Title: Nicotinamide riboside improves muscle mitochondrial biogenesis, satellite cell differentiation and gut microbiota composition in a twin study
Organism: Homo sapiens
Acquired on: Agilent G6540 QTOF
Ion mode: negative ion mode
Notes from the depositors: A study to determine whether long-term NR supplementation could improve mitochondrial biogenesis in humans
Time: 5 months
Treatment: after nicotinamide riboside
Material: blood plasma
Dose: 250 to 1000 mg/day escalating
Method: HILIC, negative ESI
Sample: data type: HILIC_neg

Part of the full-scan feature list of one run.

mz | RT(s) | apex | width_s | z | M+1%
877.006 | 244 | 1.0e3 | 45 | - | -
837.004 | 244 | 1.0e3 | 45 | - | -
164.071 | 244 | 9.9e2 | 7 | - | -
647.001 | 244 | 1.4e3 | 76 | - | -
474.991 | 244 | 1.3e3 | 3 | - | -
587.001 | 244 | 1.3e3 | 35 | - | -
470.993 | 244 | 1.3e3 | 24 | - | -
741.007 | 244 | 1.2e3 | 7 | - | -
727.004 | 244 | 1.1e3 | 21 | - | -
903.006 | 244 | 1.1e3 | 43 | - | -
889.005 | 244 | 1.1e3 | 28 | - | -
712.994 | 244 | 1.0e3 | 4 | - | -
775.003 | 244 | 9.8e2 | 26 | - | -
442.998 | 244 | 9.6e2 | 6 | - | -
370.993 | 245 | 1.4e3 | 12 | - | -
312.989 | 245 | 1.2e3 | 7 | - | -
608.998 | 245 | 1.2e3 | 40 | - | -
366.991 | 245 | 1.2e3 | 10 | - | -
594.992 | 245 | 1.2e3 | 10 | - | -
811.006 | 245 | 9.8e2 | 25 | - | -
566.999 | 246 | 1.4e3 | 75 | - | -
667.000 | 246 | 1.3e3 | 52 | - | -
658.999 | 246 | 1.1e3 | 28 | - | -
274.991 | 246 | 1.1e3 | 39 | - | -
765.000 | 246 | 1.1e3 | 57 | - | -
118.992 | 246 | 1.1e3 | 14 | - | -
783.006 | 246 | 1.1e3 | 26 | - | -
751.001 | 246 | 1.0e3 | 24 | - | -
789.002 | 246 | 1.0e3 | 2 | - | -
853.006 | 246 | 9.5e2 | 37 | - | -
382.996 | 247 | 1.5e3 | 34 | - | -
538.995 | 247 | 1.4e3 | 14 | - | -
258.999 | 247 | 1.3e3 | 37 | - | -
228.992 | 247 | 1.2e3 | 59 | - | -
943.012 | 247 | 1.1e3 | 9 | - | -
526.998 | 247 | 1.3e3 | 40 | - | -
560.998 | 247 | 1.3e3 | 27 | - | -
256.987 | 247 | 1.3e3 | 29 | - | -
652.998 | 247 | 1.1e3 | 31 | - | -
466.996 | 248 | 1.5e3 | 51 | - | -
604.999 | 248 | 1.4e3 | 36 | - | -
882.999 | 248 | 1.1e3 | 7 | - | -
262.996 | 248 | 1.1e3 | 9 | - | -
330.990 | 248 | 1.1e3 | 9 | - | -
769.008 | 248 | 1.0e3 | 20 | - | -
638.999 | 248 | 1.0e3 | 18 | - | -
288.997 | 248 | 1.0e3 | 13 | - | -
887.008 | 248 | 1.0e3 | 20 | - | -
480.997 | 249 | 1.5e3 | 34 | - | -
368.991 | 249 | 1.5e3 | 20 | - | -
448.997 | 249 | 1.4e3 | 48 | - | -
494.992 | 249 | 1.4e3 | 39 | - | -
492.996 | 249 | 1.4e3 | 67 | - | -
661.000 | 249 | 1.3e3 | 23 | - | -
292.989 | 249 | 1.3e3 | 34 | - | -
550.997 | 249 | 1.3e3 | 35 | - | -
306.998 | 249 | 1.3e3 | 14 | - | -
426.990 | 249 | 1.3e3 | 39 | - | -
332.998 | 249 | 1.2e3 | 21 | - | -
847.008 | 249 | 1.1e3 | 15 | - | -
716.997 | 249 | 1.0e3 | 31 | - | -
723.003 | 249 | 1.0e3 | 53 | - | -
867.004 | 249 | 1.0e3 | 31 | - | -
893.007 | 249 | 9.9e2 | 17 | - | -
754.996 | 249 | 9.7e2 | 8 | - | -
823.005 | 249 | 9.7e2 | 31 | - | -
450.994 | 249 | 1.6e3 | 73 | - | -
416.998 | 249 | 1.5e3 | 27 | - | -
534.998 | 249 | 1.5e3 | 26 | - | -
396.994 | 249 | 1.4e3 | 37 | - | -
502.996 | 249 | 1.4e3 | 16 | - | -
464.997 | 249 | 1.4e3 | 35 | - | -
474.997 | 249 | 1.4e3 | 21 | - | -
412.993 | 249 | 1.3e3 | 15 | - | -
510.997 | 249 | 1.3e3 | 51 | - | -
514.999 | 249 | 1.3e3 | 26 | - | -
821.008 | 249 | 1.3e3 | 20 | - | -
626.999 | 249 | 1.3e3 | 44 | - | -
644.995 | 249 | 1.2e3 | 29 | - | -
616.994 | 249 | 1.2e3 | 3 | - | -
462.992 | 249 | 1.2e3 | 5 | - | -
809.006 | 249 | 1.1e3 | 32 | - | -
879.003 | 249 | 1.1e3 | 26 | - | -
735.001 | 249 | 1.1e3 | 39 | - | -
707.005 | 249 | 1.1e3 | 7 | - | -
286.994 | 249 | 1.0e3 | 8 | - | -
701.008 | 249 | 1.0e3 | 7 | - | -
871.006 | 249 | 9.6e2 | 34 | - | -
404.997 | 250 | 1.5e3 | 18 | - | -
452.995 | 250 | 1.4e3 | 57 | - | -
641.000 | 250 | 1.3e3 | 73 | - | -
378.998 | 250 | 1.3e3 | 10 | - | -
635.000 | 250 | 1.3e3 | 14 | - | -
642.998 | 250 | 1.3e3 | 44 | - | -
558.996 | 250 | 1.3e3 | 21 | - | -
446.993 | 250 | 1.2e3 | 6 | - | -
693.001 | 250 | 1.2e3 | 45 | - | -
130.087 | 250 | 1.2e3 | 3 | - | -
623.005 | 250 | 1.2e3 | 8 | - | -
833.005 | 250 | 1.2e3 | 19 | - | -
593.000 | 250 | 1.2e3 | 23 | - | -
737.002 | 250 | 1.2e3 | 54 | - | -
364.996 | 250 | 1.2e3 | 9 | - | -
258.998 | 250 | 1.1e3 | 4 | - | -
602.999 | 250 | 1.1e3 | 7 | - | -
312.993 | 250 | 1.1e3 | 35 | - | -
755.006 | 250 | 1.1e3 | 21 | - | -
843.009 | 250 | 9.9e2 | 23 | - | -
632.997 | 251 | 1.5e3 | 52 | - | -
384.996 | 251 | 1.4e3 | 10 | - | -
570.999 | 251 | 1.3e3 | 54 | - | -
580.998 | 251 | 1.3e3 | 47 | - | -
619.002 | 251 | 1.2e3 | 34 | - | -
694.991 | 251 | 1.2e3 | 23 | - | -
715.002 | 251 | 1.2e3 | 46 | - | -
607.002 | 251 | 1.2e3 | 30 | - | -
322.995 | 251 | 1.2e3 | 7 | - | -
855.011 | 251 | 1.1e3 | 3 | - | -
757.004 | 251 | 1.1e3 | 12 | - | -
524.996 | 251 | 1.1e3 | 29 | - | -
787.009 | 251 | 1.0e3 | 9 | - | -
671.004 | 251 | 1.0e3 | 14 | - | -
841.005 | 251 | 1.0e3 | 10 | - | -
340.996 | 251 | 1.5e3 | 22 | - | -
657.007 | 251 | 1.3e3 | 6 | - | -
540.996 | 251 | 1.3e3 | 29 | - | -
436.998 | 251 | 1.3e3 | 12 | - | -
346.996 | 251 | 1.2e3 | 27 | - | -
574.998 | 251 | 1.2e3 | 24 | - | -
794.999 | 251 | 1.1e3 | 24 | - | -
785.006 | 251 | 1.1e3 | 14 | - | -
675.006 | 251 | 9.8e2 | 7 | - | -
304.992 | 251 | 9.8e2 | 10 | - | -
270.987 | 251 | 9.6e2 | 5 | - | -
531.003 | 252 | 1.5e3 | 7 | - | -
631.000 | 252 | 1.5e3 | 46 | - | -
428.993 | 252 | 1.4e3 | 5 | - | -
180.989 | 252 | 1.4e3 | 12 | - | -
564.998 | 252 | 1.3e3 | 45 | - | -
549.000 | 252 | 1.3e3 | 32 | - | -
366.997 | 252 | 1.2e3 | 5 | - | -
709.005 | 252 | 1.2e3 | 18 | - | -
685.000 | 252 | 1.2e3 | 42 | - | -
598.992 | 252 | 1.2e3 | 5 | - | -
643.007 | 252 | 1.2e3 | 6 | - | -
865.004 | 252 | 1.1e3 | 18 | - | -
711.000 | 252 | 1.1e3 | 39 | - | -
739.001 | 252 | 1.0e3 | 12 | - | -
637.001 | 252 | 1.0e3 | 18 | - | -
504.999 | 252 | 1.5e3 | 17 | - | -
460.994 | 252 | 1.5e3 | 18 | - | -
663.002 | 252 | 1.5e3 | 71 | - | -
516.997 | 252 | 1.4e3 | 16 | - | -
370.997 | 252 | 1.4e3 | 24 | - | -
594.993 | 252 | 1.3e3 | 5 | - | -
664.998 | 252 | 1.2e3 | 22 | - | -
791.002 | 252 | 1.2e3 | 32 | - | -
813.006 | 252 | 1.2e3 | 34 | - | -
388.991 | 252 | 1.1e3 | 4 | - | -
398.997 | 252 | 1.1e3 | 14 | - | -
782.997 | 252 | 1.0e3 | 9 | - | -
629.002 | 252 | 1.0e3 | 8 | - | -
897.011 | 252 | 1.0e3 | 10 | - | -
907.006 | 252 | 9.6e2 | 40 | - | -
302.990 | 253 | 1.5e3 | 15 | - | -
512.998 | 253 | 1.4e3 | 39 | - | -
677.002 | 253 | 1.4e3 | 51 | - | -
428.997 | 253 | 1.4e3 | 51 | - | -
296.996 | 253 | 1.2e3 | 11 | - | -
252.992 | 253 | 1.2e3 | 7 | - | -
290.998 | 253 | 1.1e3 | 22 | - | -
372.996 | 254 | 1.5e3 | 55 | - | -
577.000 | 254 | 1.5e3 | 16 | - | -
434.996 | 254 | 1.3e3 | 32 | - | -
338.998 | 254 | 1.3e3 | 7 | - | -
518.999 | 254 | 1.3e3 | 39 | - | -
446.999 | 254 | 1.2e3 | 4 | - | -
697.002 | 254 | 1.2e3 | 37 | - | -
799.006 | 254 | 1.0e3 | 28 | - | -
794.990 | 254 | 1.0e3 | 8 | - | -
192.990 | 254 | 9.9e2 | 54 | - | -
418.992 | 254 | 1.5e3 | 37 | - | -
472.997 | 254 | 1.4e3 | 25 | - | -
544.989 | 254 | 1.4e3 | 21 | - | -
476.995 | 254 | 1.3e3 | 15 | - | -
588.998 | 254 | 1.3e3 | 53 | - | -
689.002 | 254 | 1.2e3 | 6 | - | -
601.001 | 254 | 1.2e3 | 2 | - | -
674.995 | 254 | 1.1e3 | 8 | - | -
744.999 | 254 | 1.1e3 | 58 | - | -
542.999 | 254 | 1.1e3 | 32 | - | -
284.997 | 255 | 1.4e3 | 26 | - | -
320.994 | 255 | 1.3e3 | 29 | - | -
592.997 | 255 | 1.2e3 | 21 | - | -
859.006 | 255 | 1.1e3 | 15 | - | -
360.997 | 255 | 1.0e3 | 10 | - | -
651.005 | 255 | 1.0e3 | 2 | - | -
683.003 | 255 | 1.2e3 | 13 | - | -
556.991 | 255 | 1.2e3 | 6 | - | -
380.990 | 255 | 1.2e3 | 5 | - | -
721.006 | 255 | 1.1e3 | 14 | - | -
642.996 | 255 | 1.1e3 | 5 | - | -
410.994 | 256 | 9.7e2 | 16 | - | -
552.992 | 256 | 9.6e2 | 3 | - | -
599.000 | 257 | 1.3e3 | 39 | - | -
735.001 | 257 | 1.2e3 | 20 | - | -
655.002 | 257 | 1.2e3 | 24 | - | -
444.985 | 257 | 1.0e3 | 6 | - | -
386.990 | 257 | 1.5e3 | 12 | - | -
496.998 | 257 | 1.4e3 | 23 | - | -
372.995 | 257 | 1.3e3 | 14 | - | -
368.994 | 257 | 1.3e3 | 9 | - | -
498.994 | 257 | 1.2e3 | 22 | - | -
588.991 | 257 | 1.2e3 | 3 | - | -
316.989 | 257 | 1.1e3 | 3 | - | -
650.994 | 257 | 1.0e3 | 5 | - | -
302.988 | 258 | 1.3e3 | 8 | - | -
583.006 | 258 | 1.3e3 | 6 | - | -
704.999 | 258 | 1.2e3 | 62 | - | -
602.992 | 258 | 1.1e3 | 4 | - | -
298.991 | 258 | 9.9e2 | 6 | - | -
690.991 | 258 | 9.8e2 | 5 | - | -
614.998 | 258 | 1.3e3 | 32 | - | -
446.991 | 258 | 1.3e3 | 5 | - | -
789.000 | 258 | 1.0e3 | 9 | - | -
786.997 | 258 | 1.0e3 | 7 | - | -
456.991 | 259 | 1.4e3 | 11 | - | -
306.996 | 259 | 1.3e3 | 18 | - | -
446.997 | 260 | 1.2e3 | 7 | - | -
426.998 | 260 | 1.1e3 | 4 | - | -
240.989 | 260 | 1.0e3 | 18 | - | -
616.998 | 260 | 1.4e3 | 24 | - | -
797.005 | 260 | 9.9e2 | 48 | - | -
282.997 | 261 | 1.0e3 | 23 | - | -
578.999 | 262 | 1.5e3 | 42 | - | -
332.997 | 262 | 1.2e3 | 7 | - | -
644.987 | 262 | 1.0e3 | 12 | - | -
741.000 | 262 | 1.1e3 | 21 | - | -
602.999 | 262 | 1.0e3 | 17 | - | -
531.001 | 262 | 1.0e3 | 15 | - | -
653.000 | 263 | 1.2e3 | 24 | - | -
226.991 | 263 | 1.1e3 | 7 | - | -
595.000 | 263 | 1.0e3 | 5 | - | -
272.995 | 263 | 9.8e2 | 8 | - | -
476.995 | 263 | 1.5e3 | 13 | - | -
584.997 | 263 | 1.2e3 | 20 | - | -
352.993 | 263 | 1.2e3 | 17 | - | -
789.002 | 263 | 1.1e3 | 12 | - | -
600.994 | 263 | 1.1e3 | 20 | - | -
388.996 | 263 | 1.1e3 | 5 | - | -
768.999 | 263 | 1.0e3 | 10 | - | -
679.006 | 263 | 1.0e3 | 14 | - | -
266.990 | 263 | 9.7e2 | 6 | - | -
879.002 | 263 | 9.7e2 | 16 | - | -
438.996 | 264 | 1.4e3 | 28 | - | -
454.993 | 264 | 1.4e3 | 8 | - | -
590.994 | 264 | 1.3e3 | 45 | - | -
572.997 | 264 | 1.2e3 | 20 | - | -
743.005 | 264 | 1.0e3 | 16 | - | -
304.991 | 264 | 1.0e3 | 15 | - | -
330.995 | 264 | 1.0e3 | 4 | - | -
690.997 | 264 | 9.9e2 | 7 | - | -
1035.001 | 264 | 9.9e2 | 29 | - | -
720.999 | 264 | 9.7e2 | 11 | - | -
847.007 | 264 | 9.7e2 | 21 | - | -
865.005 | 264 | 9.6e2 | 8 | - | -
455.000 | 265 | 1.4e3 | 16 | - | -
259.000 | 265 | 1.2e3 | 15 | - | -
550.994 | 265 | 1.2e3 | 14 | - | -
566.995 | 265 | 1.1e3 | 5 | - | -
634.999 | 265 | 1.0e3 | 8 | - | -
420.995 | 265 | 1.3e3 | 26 | - | -
486.997 | 265 | 1.3e3 | 59 | - | -
533.001 | 265 | 1.2e3 | 5 | - | -
651.004 | 265 | 1.2e3 | 12 | - | -
642.996 | 265 | 1.2e3 | 13 | - | -
845.003 | 265 | 1.0e3 | 18 | - | -
336.991 | 266 | 1.5e3 | 20 | - | -
582.999 | 266 | 1.4e3 | 10 | - | -
280.988 | 266 | 1.4e3 | 42 | - | -
402.994 | 266 | 1.4e3 | 39 | - | -
192.990 | 266 | 1.2e3 | 6 | - | -
619.002 | 266 | 1.2e3 | 12 | - | -
841.012 | 266 | 1.2e3 | 11 | - | -
536.998 | 266 | 1.1e3 | 19 | - | -
362.993 | 266 | 1.1e3 | 17 | - | -
782.999 | 266 | 1.0e3 | 19 | - | -
252.992 | 266 | 9.8e2 | 15 | - | -
262.992 | 266 | 1.5e3 | 11 | - | -
422.998 | 266 | 1.4e3 | 31 | - | -
414.998 | 266 | 1.3e3 | 15 | - | -
633.001 | 266 | 1.3e3 | 20 | - | -
368.992 | 266 | 1.2e3 | 12 | - | -
638.995 | 266 | 1.1e3 | 9 | - | -
739.004 | 266 | 1.0e3 | 12 | - | -
370.992 | 266 | 1.0e3 | 11 | - | -
801.003 | 266 | 9.6e2 | 12 | - | -
750.998 | 267 | 1.2e3 | 12 | - | -
500.996 | 267 | 1.2e3 | 7 | - | -
594.992 | 267 | 1.2e3 | 4 | - | -
614.998 | 267 | 1.1e3 | 10 | - | -
364.999 | 267 | 9.7e2 | 10 | - | -
737.000 | 267 | 9.7e2 | 10 | - | -
270.984 | 267 | 9.6e2 | 4 | - | -
488.994 | 268 | 1.3e3 | 21 | - | -
338.994 | 268 | 1.3e3 | 9 | - | -
575.002 | 268 | 1.1e3 | 15 | - | -
606.998 | 268 | 1.1e3 | 9 | - | -
322.996 | 268 | 1.0e3 | 9 | - | -
721.008 | 268 | 1.0e3 | 9 | - | -
366.995 | 268 | 9.9e2 | 12 | - | -
589.000 | 268 | 9.8e2 | 15 | - | -
719.003 | 268 | 1.3e3 | 17 | - | -
527.000 | 268 | 1.3e3 | 17 | - | -
453.000 | 268 | 1.2e3 | 4 | - | -
524.998 | 268 | 1.0e3 | 13 | - | -
671.004 | 268 | 1.0e3 | 10 | - | -
252.988 | 268 | 1.0e3 | 4 | - | -
756.999 | 268 | 9.8e2 | 21 | - | -
726.996 | 268 | 9.7e2 | 9 | - | -
480.993 | 269 | 1.4e3 | 13 | - | -
384.992 | 269 | 1.3e3 | 13 | - | -
516.999 | 269 | 1.1e3 | 16 | - | -
552.997 | 269 | 1.1e3 | 6 | - | -
312.991 | 269 | 1.0e3 | 13 | - | -
530.993 | 269 | 9.8e2 | 11 | - | -
731.005 | 269 | 9.8e2 | 6 | - | -
430.995 | 269 | 1.3e3 | 15 | - | -
412.990 | 269 | 1.2e3 | 15 | - | -
596.998 | 269 | 1.1e3 | 8 | - | -
130.993 | 269 | 1.1e3 | 15 | - | -
643.006 | 269 | 1.0e3 | 4 | - | -
354.995 | 270 | 1.4e3 | 9 | - | -
373.000 | 270 | 1.3e3 | 6 | - | -
414.992 | 270 | 1.2e3 | 6 | - | -
464.997 | 270 | 1.2e3 | 10 | - | -
286.990 | 270 | 1.1e3 | 4 | - | -
636.995 | 270 | 1.1e3 | 12 | - | -
733.004 | 270 | 1.0e3 | 19 | - | -
542.993 | 270 | 9.9e2 | 10 | - | -
474.992 | 270 | 9.7e2 | 7 | - | -
314.992 | 271 | 1.5e3 | 21 | - | -
302.991 | 271 | 1.5e3 | 13 | - | -
682.999 | 271 | 1.3e3 | 10 | - | -
658.994 | 271 | 1.1e3 | 6 | - | -
470.999 | 271 | 1.0e3 | 10 | - | -
606.994 | 271 | 1.0e3 | 6 | - | -
426.992 | 271 | 9.6e2 | 10 | - | -
505.005 | 271 | 1.3e3 | 9 | - | -
340.999 | 271 | 1.3e3 | 7 | - | -
522.993 | 271 | 1.2e3 | 6 | - | -
502.996 | 271 | 1.1e3 | 6 | - | -
378.996 | 271 | 1.0e3 | 7 | - | -
506.990 | 271 | 1.0e3 | 4 | - | -
657.003 | 271 | 9.9e2 | 19 | - | -
398.996 | 271 | 9.9e2 | 7 | - | -
380.994 | 271 | 9.5e2 | 6 | - | -
396.991 | 272 | 1.4e3 | 9 | - | -
468.999 | 272 | 1.2e3 | 4 | - | -
811.004 | 272 | 1.2e3 | 5 | - | -
284.993 | 272 | 1.1e3 | 6 | - | -
470.992 | 272 | 1.1e3 | 7 | - | -
246.995 | 272 | 1.1e3 | 3 | - | -
462.996 | 273 | 1.4e3 | 17 | - | -
548.994 | 273 | 1.1e3 | 5 | - | -
696.995 | 273 | 1.1e3 | 13 | - | -
168.991 | 273 | 1.0e3 | 7 | - | -
496.992 | 273 | 9.8e2 | 2 | - | -
704.990 | 273 | 9.7e2 | 5 | - | -
634.991 | 273 | 9.7e2 | 4 | - | -
622.998 | 273 | 1.2e3 | 17 | - | -
558.994 | 273 | 1.2e3 | 17 | - | -
430.990 | 273 | 1.0e3 | 4 | - | -
268.986 | 274 | 1.0e3 | 3 | - | -
962.826 | 280 | 1.2e3 | 7 | - | -
1336.756 | 280 | 1.1e3 | 10 | - | -
826.852 | 280 | 1.1e3 | 10 | - | -
1404.745 | 280 | 1.0e3 | 9 | - | -
1132.795 | 281 | 1.5e3 | 10 | - | -
1268.770 | 281 | 1.2e3 | 10 | - | -
1098.804 | 281 | 1.0e3 | 7 | - | -
1200.786 | 282 | 1.3e3 | 10 | - | -
894.840 | 282 | 1.3e3 | 7 | - | -
398.997 | 283 | 1.0e3 | 13 | - | -
314.992 | 284 | 1.3e3 | 17 | - | -
324.992 | 284 | 9.8e2 | 6 | - | -
268.987 | 284 | 1.4e3 | 37 | - | -
482.993 | 285 | 1.2e3 | 7 | - | -
486.992 | 285 | 1.2e3 | 9 | - | -
406.991 | 285 | 9.8e2 | 9 | - | -
612.988 | 285 | 9.7e2 | 4 | - | -
432.996 | 286 | 1.1e3 | 19 | - | -
388.991 | 286 | 1.1e3 | 10 | - | -
280.984 | 286 | 1.0e3 | 4 | - | -
322.995 | 287 | 1.1e3 | 11 | - | -
348.997 | 287 | 1.1e3 | 6 | - | -
508.991 | 287 | 1.0e3 | 12 | - | -
186.104 | 287 | 1.5e3 | 13 | - | -
458.992 | 287 | 1.2e3 | 25 | - | -
396.996 | 287 | 1.1e3 | 8 | - | -
